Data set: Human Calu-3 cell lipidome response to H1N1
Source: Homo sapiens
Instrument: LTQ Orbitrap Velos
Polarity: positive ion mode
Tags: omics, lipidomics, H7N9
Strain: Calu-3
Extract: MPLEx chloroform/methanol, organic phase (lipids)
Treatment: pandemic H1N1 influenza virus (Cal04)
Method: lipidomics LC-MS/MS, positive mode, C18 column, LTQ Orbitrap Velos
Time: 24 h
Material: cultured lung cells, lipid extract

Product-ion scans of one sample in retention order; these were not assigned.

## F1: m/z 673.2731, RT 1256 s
109.063  4, 133.084  2, 142.087  1, 147.114  3, 175.012  4, 189.161  1, 198.989  32, 231.075  2, 239.043  8, 275.020  9, 331.081  72, 348.710  1, 349.091  6, 387.143  26, 449.025  9, 505.086  51, 561.148  100, 617.210  17

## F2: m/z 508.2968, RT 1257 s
95.084  1, 97.100  1, 109.100  1, 155.008  12, 244.081  1, 265.249  2, 267.264  2, 308.291  2, 309.274  18, 367.279  100, 421.266  1, 428.366  2

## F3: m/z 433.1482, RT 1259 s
98.983  7, 147.115  9, 151.013  1, 159.078  1, 161.130  1, 163.013  1, 189.161  2, 208.950  1, 210.947  1, 215.140  4, 223.048  4, 226.983  1, 244.994  17, 271.202  2, 279.110  4, 321.024  9, 377.086  14, 433.148  100

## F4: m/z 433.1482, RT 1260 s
147.074  2, 159.040  2, 205.050  1, 215.099  9, 222.982  6, 226.906  1, 244.938  8, 271.193  9, 279.061  27, 313.085  1, 318.789  2, 320.971  39, 322.885  8, 335.111  85, 377.049  100, 415.408  2

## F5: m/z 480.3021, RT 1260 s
104.106  13, 124.998  1, 135.115  1, 155.008  4, 181.023  3, 184.071  4, 198.049  1, 216.060  2, 240.096  5, 247.238  1, 265.249  3, 308.291  7, 339.285  100

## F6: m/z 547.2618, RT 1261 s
221.057  7, 399.353  7, 440.794  4, 459.458  4, 471.408  6, 485.349  4, 487.355  18, 489.389  15, 490.318  41, 491.324  76, 502.407  4, 503.337  5, 504.281  6, 512.478  4, 519.286  4, 528.395  6, 529.508  100, 530.489  90

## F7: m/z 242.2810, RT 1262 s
96.094  24, 126.168  10, 142.146  13, 169.076  34, 173.162  38, 182.105  6, 184.211  14, 196.189  36, 200.118  72, 213.108  11, 215.122  30, 225.245  100

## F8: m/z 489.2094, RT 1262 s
117.008  5, 147.019  16, 165.029  6, 175.013  3, 231.075  1, 241.059  3, 254.978  1, 321.024  66, 347.076  2, 377.086  100, 403.137  1, 433.148  27, 489.209  48

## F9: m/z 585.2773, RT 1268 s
97.075  100, 128.954  5, 133.084  8, 136.175  4, 155.008  4, 169.821  3, 201.109  10, 215.122  4, 283.258  10, 284.858  4, 285.900  4, 309.274  7, 327.823  5, 353.185  4, 356.281  4, 378.356  4, 439.311  8

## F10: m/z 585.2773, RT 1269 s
371.306  4, 385.298  5, 425.342  4, 445.025  4, 481.344  5, 484.455  10, 500.054  5, 524.905  12, 527.583  6, 529.278  5, 539.241  4, 550.382  6, 556.283  7, 567.383  100, 568.438  29, 569.269  4, 575.984  8, 576.648  9

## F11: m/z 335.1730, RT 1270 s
148.855  2, 199.186  1, 213.259  7, 215.255  9, 217.220  1, 223.115  17, 241.253  5, 243.102  58, 249.179  2, 260.019  1, 269.145  4, 271.237  33, 277.134  13, 279.064  100, 281.164  11, 282.276  2, 283.214  3, 317.325  8

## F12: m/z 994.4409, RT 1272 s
640.106  30, 641.044  28, 690.466  32, 809.127  54, 865.698  30, 877.220  28, 906.620  27, 908.295  37, 910.652  27, 933.946  29, 934.819  48, 940.456  58, 951.026  27, 966.190  30, 973.060  30, 975.602  28, 976.583  100, 977.641  49

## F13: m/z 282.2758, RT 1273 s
138.067  4, 149.145  6, 156.197  2, 163.150  2, 193.111  2, 219.090  3, 225.058  3, 235.274  3, 237.230  3, 239.220  6, 245.234  4, 246.238  3, 247.216  32, 252.251  85, 254.261  3, 264.256  100, 265.294  78, 265.978  3

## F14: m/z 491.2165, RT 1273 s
117.008  2, 143.137  1, 147.018  2, 172.154  1, 184.071  4, 207.107  1, 321.024  4, 322.027  8, 323.030  9, 349.076  2, 364.214  1, 377.086  3, 378.090  15, 379.092  28, 431.173  1, 434.151  12, 435.153  43, 491.214  100

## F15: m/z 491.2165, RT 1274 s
283.336  1, 297.274  2, 350.973  1, 357.239  1, 377.203  5, 378.065  18, 379.157  23, 403.174  2, 431.028  2, 433.483  8, 434.134  32, 435.140  100, 435.889  2, 444.941  3, 447.452  1, 448.174  2, 473.312  2, 475.051  2

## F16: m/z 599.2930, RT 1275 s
338.957  10, 425.153  11, 437.356  11, 470.242  100, 481.278  12, 499.353  9, 513.996  20, 521.430  9, 526.323  42, 539.070  17, 553.448  12, 554.902  17, 563.290  9, 572.263  10, 581.372  59, 582.591  51, 590.968  23, 596.271  11

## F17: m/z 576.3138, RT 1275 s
95.084  7, 109.101  6, 119.084  100, 133.063  13, 133.084  7, 149.022  7, 184.071  45, 217.243  5, 233.185  9, 244.992  9, 263.124  8, 277.212  5, 283.260  10, 284.263  9, 321.024  9, 377.086  31, 409.104  8, 433.148  40

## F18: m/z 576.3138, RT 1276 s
184.051  9, 207.179  5, 307.102  5, 433.214  100, 489.392  4, 504.008  4, 515.420  6, 517.444  8, 518.409  12, 520.333  4, 531.277  50, 532.020  9, 540.260  4, 541.396  10, 557.819  10, 558.655  15, 559.336  52, 568.047  5

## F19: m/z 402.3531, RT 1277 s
279.170  1, 283.230  100, 284.181  46, 347.078  2, 375.270  1

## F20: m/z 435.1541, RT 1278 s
98.983  22, 147.115  5, 148.118  3, 149.121  2, 208.950  2, 210.947  5, 212.944  2, 223.049  1, 224.976  5, 244.994  7, 245.997  5, 246.998  8, 281.116  1, 322.028  3, 323.029  4, 378.089  3, 379.092  11, 435.153  100

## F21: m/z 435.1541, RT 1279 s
211.001  5, 213.001  3, 228.987  15, 273.260  6, 279.187  5, 281.265  6, 320.953  23, 322.036  7, 322.953  69, 324.909  20, 335.207  11, 337.156  31, 375.261  3, 377.156  3, 378.091  24, 379.088  100, 416.814  4, 417.426  12

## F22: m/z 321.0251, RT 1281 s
98.983  1, 117.009  2, 119.024  2, 129.008  2, 135.019  2, 141.068  1, 143.084  3, 147.019  100, 159.078  2, 165.029  34, 175.013  21, 223.049  6, 239.043  3, 241.059  15, 254.978  5, 321.025  100

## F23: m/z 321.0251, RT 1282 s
99.063  2, 129.070  5, 146.977  100, 161.160  1, 165.049  16, 175.075  14, 187.180  2, 209.050  3, 210.976  6, 223.113  6, 239.189  8, 241.088  45, 243.244  2, 255.053  18, 279.337  2, 290.358  4, 291.065  4, 303.253  3

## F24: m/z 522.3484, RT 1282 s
104.106  38, 124.998  1, 159.063  2, 184.071  100, 258.107  2, 339.284  2, 495.068  4, 504.338  7, 522.347  15

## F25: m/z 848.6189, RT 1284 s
91.030  4, 93.876  4, 97.100  6, 111.114  4, 117.089  17, 131.068  7, 133.084  100, 143.857  4, 177.110  24, 184.070  9, 207.995  5, 261.180  4, 346.098  3, 351.815  3, 379.341  4, 425.809  3, 448.197  4, 761.531  4

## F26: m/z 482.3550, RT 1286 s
104.106  100, 105.109  4, 124.998  5, 133.084  2, 181.024  4, 184.071  21, 185.074  1, 240.096  5, 241.100  3, 482.352  45

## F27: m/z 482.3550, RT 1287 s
104.083  40, 181.064  3, 184.100  2, 240.048  4, 241.032  2, 283.267  2, 422.311  2, 464.415  5, 465.418  100

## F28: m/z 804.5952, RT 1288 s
97.100  6, 99.116  1, 111.115  5, 113.058  2, 117.089  18, 125.130  2, 127.147  2, 131.068  4, 133.084  100, 135.100  3, 175.093  2, 177.110  22, 184.071  17, 197.223  2, 221.135  3, 241.248  2, 285.272  2, 377.070  2

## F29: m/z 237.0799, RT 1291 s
116.967  94, 134.977  12, 152.987  3, 195.033  100, 219.208  3, 237.080  5

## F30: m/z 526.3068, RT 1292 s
106.048  100, 133.084  41, 137.132  2, 155.008  13, 170.827  2, 173.018  3, 177.109  11, 184.072  3, 193.883  2, 227.196  3, 267.264  3, 327.199  4, 341.300  83, 354.293  5, 355.926  3, 423.219  22, 438.215  2, 461.486  3

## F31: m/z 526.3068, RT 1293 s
327.147  6, 341.262  19, 421.221  6, 423.298  6, 467.231  1, 507.357  2, 508.291  100, 509.357  22, 517.740  4, 518.408  1

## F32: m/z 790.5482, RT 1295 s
327.196  3, 441.313  3, 510.544  3, 574.544  3, 591.533  28, 596.264  4, 605.621  100, 645.512  5, 692.423  10, 703.566  3, 705.592  4, 731.718  4, 752.356  4, 755.539  9, 760.247  8, 772.514  9, 773.583  19, 783.649  4

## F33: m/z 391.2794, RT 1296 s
113.014  16, 148.956  54, 166.952  13, 195.148  1, 251.205  3, 259.153  1, 261.084  17, 279.081  100, 288.909  2, 309.279  2, 331.108  2, 347.283  1, 348.147  1, 364.348  1, 373.325  11, 374.304  5

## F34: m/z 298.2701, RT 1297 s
88.125  100, 135.150  3, 151.110  3, 158.189  3, 163.170  3, 193.166  4, 206.013  3, 211.122  14, 219.099  5, 220.062  9, 237.185  6, 250.233  3, 254.178  4, 256.071  2, 263.304  39, 268.328  12, 280.168  49, 281.214  43

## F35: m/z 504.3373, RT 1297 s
104.106  40, 445.262  100, 504.335  29

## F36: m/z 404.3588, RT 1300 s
117.068  1, 283.259  24, 284.262  55, 285.265  100, 404.357  58

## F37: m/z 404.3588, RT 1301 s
283.268  35, 284.252  76, 285.270  100, 386.291  5, 387.370  2

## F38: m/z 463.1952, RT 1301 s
147.018  2, 161.034  6, 163.049  16, 165.065  3, 177.065  9, 179.044  10, 181.060  2, 193.059  42, 197.054  4, 211.070  7, 229.095  1, 239.021  1, 243.015  4, 257.030  100, 267.147  1, 431.168  3, 463.194  66

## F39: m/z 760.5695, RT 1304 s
97.100  3, 111.115  2, 117.089  7, 124.998  2, 131.069  3, 133.084  45, 135.099  1, 175.094  2, 177.109  13, 184.070  100, 221.135  2

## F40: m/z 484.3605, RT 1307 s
104.095  100, 105.060  40, 184.116  2, 306.039  3, 382.683  2, 384.271  2, 399.155  2, 421.334  3, 422.352  2, 424.320  2, 425.430  2, 426.324  3, 440.118  2, 465.670  5, 466.353  11, 467.418  13, 475.392  3, 476.007  3

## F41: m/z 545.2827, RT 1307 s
104.106  7, 146.979  4, 165.028  3, 185.115  3, 186.117  3, 187.130  87, 188.133  11, 215.125  6, 235.106  11, 255.228  3, 281.067  9, 283.259  100, 284.262  30, 285.264  3, 353.182  10, 485.259  2, 486.256  10, 487.230  12

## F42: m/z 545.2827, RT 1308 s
187.089  24, 283.247  51, 353.174  8, 359.094  4, 398.285  5, 460.153  4, 463.292  4, 482.350  4, 484.347  4, 485.313  20, 486.342  12, 487.309  100, 489.377  8, 498.411  5, 502.164  4, 515.235  4, 527.289  26, 528.315  22

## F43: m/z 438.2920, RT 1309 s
133.084  1, 155.008  3, 266.280  100, 284.291  40, 364.256  12, 420.282  20, 438.291  19

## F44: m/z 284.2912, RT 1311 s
100.078  4, 163.206  5, 168.109  4, 170.122  7, 172.207  5, 193.193  4, 203.044  5, 212.233  22, 222.210  5, 223.097  5, 224.108  26, 240.227  17, 242.157  13, 247.109  5, 248.270  12, 249.303  12, 266.259  100, 267.131  44

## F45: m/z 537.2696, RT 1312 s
91.053  4, 105.032  15, 115.053  7, 117.068  10, 149.043  3, 167.083  6, 184.070  3, 191.083  4, 193.098  100, 205.098  2, 217.098  6, 219.113  5, 281.047  2, 282.048  3, 295.144  15, 299.057  3, 300.058  4, 416.031  2

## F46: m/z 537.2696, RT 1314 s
167.143  6, 193.037  21, 217.058  5, 223.098  7, 281.039  6, 282.034  5, 295.110  35, 297.119  17, 309.172  5, 311.117  4, 313.054  18, 321.132  16, 365.198  6, 399.175  100, 417.171  15, 504.067  15, 519.345  30, 520.166  46

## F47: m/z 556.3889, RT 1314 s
104.106  100, 124.998  4, 184.070  40, 213.145  1, 227.161  4, 229.140  3, 255.228  6, 269.243  2, 283.259  4, 556.389  13

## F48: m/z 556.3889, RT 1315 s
184.121  12, 213.186  11, 227.140  49, 229.123  35, 255.213  71, 269.253  28, 283.327  62, 299.069  11, 371.265  27, 415.306  20, 451.400  12, 468.438  10, 496.107  16, 497.423  19, 498.297  22, 538.469  53, 539.368  100, 547.615  40

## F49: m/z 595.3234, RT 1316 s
457.387  15, 477.390  8, 481.377  16, 491.237  8, 492.251  13, 535.080  14, 536.159  17, 537.315  31, 538.146  9, 539.406  8, 550.365  8, 559.402  10, 564.370  10, 576.667  12, 577.419  53, 578.360  33, 586.441  100, 587.050  23

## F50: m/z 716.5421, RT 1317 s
97.100  5, 99.116  2, 111.115  4, 113.131  2, 117.089  13, 125.131  1, 127.146  1, 131.068  5, 133.084  100, 135.100  2, 161.115  2, 175.094  2, 177.109  26, 184.070  6, 197.224  1, 221.135  2, 241.249  1, 285.274  2

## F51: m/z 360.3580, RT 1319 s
91.053  3, 119.084  50, 136.110  8, 240.265  16, 242.281  2, 268.296  3, 360.358  100

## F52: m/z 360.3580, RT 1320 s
91.072  4, 119.038  61, 136.106  15, 240.224  100, 268.330  7, 300.088  3, 318.204  2, 342.294  7, 343.228  6

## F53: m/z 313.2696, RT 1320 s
91.053  19, 95.084  13, 101.058  6, 105.032  27, 109.100  11, 111.043  17, 117.069  5, 123.115  9, 129.053  14, 169.930  4, 183.099  19, 193.097  27, 209.092  6, 255.885  17, 257.244  9, 271.162  8, 295.200  7, 313.270  100

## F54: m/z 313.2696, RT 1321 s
85.056  100, 91.125  12, 109.113  7, 128.999  6, 183.117  19, 185.110  9, 193.112  9, 201.041  9, 205.067  48, 211.180  31, 229.229  22, 239.227  9, 253.190  22, 267.229  13, 281.349  9, 283.342  14, 295.200  94, 296.302  8

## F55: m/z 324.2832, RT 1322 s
98.938  6, 123.153  26, 150.907  9, 164.164  9, 167.063  7, 206.120  7, 211.202  16, 212.044  14, 212.974  18, 215.855  12, 262.314  10, 264.116  49, 268.167  14, 278.178  17, 282.299  20, 296.206  10, 306.110  100, 307.123  82

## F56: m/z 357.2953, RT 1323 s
114.976  9, 133.054  5, 209.147  1, 227.246  5, 245.211  22, 267.048  1, 269.079  8, 270.071  1, 283.181  1, 296.293  100, 296.987  3, 299.169  1, 301.281  1, 315.160  1, 339.219  14, 340.223  4, 341.059  1

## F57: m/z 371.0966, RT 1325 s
91.056  2, 116.966  14, 118.982  1, 149.043  4, 159.012  1, 192.894  2, 195.033  70, 266.995  16, 268.947  5, 268.974  4, 281.048  4, 285.006  100, 299.058  6, 310.992  4, 329.003  3, 339.034  3, 353.038  2, 355.065  61

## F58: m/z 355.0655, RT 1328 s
103.044  4, 175.176  2, 255.098  2, 266.960  100, 267.948  4, 269.014  3, 285.077  4, 336.285  5, 337.293  7, 339.087  6, 340.112  1

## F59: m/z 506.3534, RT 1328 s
104.106  29, 124.998  3, 181.024  8, 184.071  11, 240.096  12, 365.300  2, 447.269  2, 506.353  100

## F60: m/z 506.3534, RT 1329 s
104.025  11, 125.119  4, 181.035  9, 184.072  5, 199.029  6, 240.045  29, 365.275  100, 365.999  2, 445.072  2, 446.216  6, 447.247  14, 448.230  3, 449.953  3, 470.379  2, 488.301  50, 489.322  17, 490.113  4, 497.708  3

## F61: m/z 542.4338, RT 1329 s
95.084  2, 97.100  5, 111.115  4, 125.131  1, 185.114  76, 215.124  2, 283.259  100, 542.433  14

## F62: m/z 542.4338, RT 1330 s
125.082  1, 139.090  1, 185.044  30, 209.135  21, 210.196  2, 269.053  2, 283.189  100, 284.268  2, 297.074  3, 311.097  3, 367.150  41, 368.188  3, 482.375  2, 507.241  1, 524.484  4, 525.215  29, 526.170  4, 533.901  1

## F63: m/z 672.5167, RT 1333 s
97.100  5, 99.116  2, 111.115  4, 113.131  1, 117.089  12, 125.131  2, 127.146  1, 131.068  4, 133.084  100, 135.100  1, 175.094  2, 177.109  27, 197.224  2, 221.135  3, 241.176  3, 241.248  1, 285.274  2, 489.347  2

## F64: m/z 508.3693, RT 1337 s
104.117  100, 183.988  13, 346.283  3, 367.376  30, 421.340  63, 423.052  5, 431.299  9, 447.364  11, 448.331  17, 449.313  19, 450.250  6, 452.289  4, 464.334  3, 473.344  5, 476.490  5, 490.422  44, 491.347  26, 499.503  5

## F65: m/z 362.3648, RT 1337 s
91.053  1, 92.057  1, 119.084  64, 120.087  67, 121.091  15, 240.265  5, 241.269  17, 242.272  11, 243.285  2, 244.287  2, 362.364  100

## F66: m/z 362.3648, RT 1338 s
119.110  63, 120.077  63, 121.040  17, 240.301  20, 241.237  91, 242.255  100, 244.290  26, 301.680  5, 344.411  8, 345.174  7

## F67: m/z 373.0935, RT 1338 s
187.094  2, 283.259  100, 284.263  77, 287.003  2, 357.062  4

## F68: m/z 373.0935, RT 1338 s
283.265  100, 284.239  28, 355.334  2, 357.098  18

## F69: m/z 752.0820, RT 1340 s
104.105  5, 115.074  56, 133.084  6, 140.054  3, 143.068  100, 145.995  4, 171.063  20, 184.071  18, 185.185  3, 207.174  3, 259.238  3, 317.096  3, 428.363  4, 446.989  3, 575.979  3, 593.470  3, 647.044  10, 663.382  7

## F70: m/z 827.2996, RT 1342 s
184.070  1, 389.052  4, 407.061  1, 429.082  46, 445.113  11, 447.093  6, 463.124  82, 827.299  100

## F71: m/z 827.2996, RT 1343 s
314.231  3, 389.141  6, 429.089  46, 429.930  4, 445.132  100, 446.280  6, 463.242  4, 620.870  4, 633.750  2, 740.653  4, 742.399  2, 756.202  2, 765.738  2, 766.379  3, 767.436  3, 768.769  7, 769.620  3

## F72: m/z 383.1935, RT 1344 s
158.988  12, 195.037  8, 215.068  22, 223.051  6, 227.100  8, 241.147  8, 271.259  14, 283.185  22, 297.145  12, 309.177  7, 323.144  38, 327.129  100, 337.117  6, 347.380  7, 353.252  8, 355.354  6, 365.247  57, 366.223  11

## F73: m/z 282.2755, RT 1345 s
95.124  11, 97.079  9, 109.090  14, 121.145  11, 137.102  10, 182.198  9, 200.204  11, 211.124  17, 222.214  18, 226.184  10, 236.187  20, 240.133  13, 246.128  10, 247.270  70, 252.203  47, 254.251  9, 264.254  99, 265.331  100

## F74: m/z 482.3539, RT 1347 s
104.106  100, 124.998  4, 167.977  2, 184.071  17, 421.203  5, 482.353  42
